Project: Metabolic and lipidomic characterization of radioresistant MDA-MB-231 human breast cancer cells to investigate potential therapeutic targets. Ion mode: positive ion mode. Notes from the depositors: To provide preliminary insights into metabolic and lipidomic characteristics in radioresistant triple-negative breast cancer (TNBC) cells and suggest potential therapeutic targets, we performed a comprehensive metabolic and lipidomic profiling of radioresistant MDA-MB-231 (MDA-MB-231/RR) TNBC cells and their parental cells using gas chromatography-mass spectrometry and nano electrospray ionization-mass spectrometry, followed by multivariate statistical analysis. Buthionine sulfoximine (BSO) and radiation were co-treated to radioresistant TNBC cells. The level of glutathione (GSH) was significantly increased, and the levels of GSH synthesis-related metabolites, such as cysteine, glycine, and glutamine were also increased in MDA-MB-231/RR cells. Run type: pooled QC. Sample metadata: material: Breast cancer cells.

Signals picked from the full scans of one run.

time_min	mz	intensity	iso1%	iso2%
0.02	1008.7	2.4e4	-	-
0.02	693.8	1.9e4	-	-
0.02	610.9	3.4e4	-	-
0.02	1069.2	1.8e4	-	-
0.02	789.3	3.0e4	-	-
0.02	562.7	2.2e4	-	-
0.02	576.2	2.0e4	-	-
0.02	1056.5	1.8e4	-	-
0.03	504.6	2.3e4	-	-
0.03	720.6	3.1e4	-	-
0.03	986.6	1.8e4	-	-
0.03	772.4	1.8e4	-	-
0.04	720.9	2.1e4	-	-
0.04	583.1	1.9e4	-	-
0.04	804.9	2.2e4	-	-
0.04	734.7	2.6e4	-	-
0.04	1043.4	2.1e4	-	-
0.04	704.8	1.8e4	-	-
0.05	608.4	2.3e4	-	-
0.05	1086.6	1.9e4	-	-
0.05	719.6	1.8e4	-	-
0.05	609.2	2.9e4	-	-
0.05	608.7	2.5e4	-	-
0.05	522.4	2.0e4	-	-
0.05	816.9	3.0e4	-	-
0.05	816.8	3.0e4	-	-
0.05	733.5	3.0e4	-	-
0.05	832.0	2.1e4	-	-
0.05	590.7	2.0e4	-	-
0.05	707.6	1.8e4	-	-
0.05	610.8	3.1e4	-	-
0.06	746.4	3.0e4	-	-
0.06	823.0	2.7e4	-	-
0.06	806.2	2.1e4	-	-
0.06	1168.6	2.1e4	-	-
0.06	612.9	2.0e4	55	-
0.06	623.5	2.0e4	-	-
0.06	843.0	2.0e4	-	-
0.06	617.2	1.9e4	-	-
0.06	759.5	3.2e4	-	-
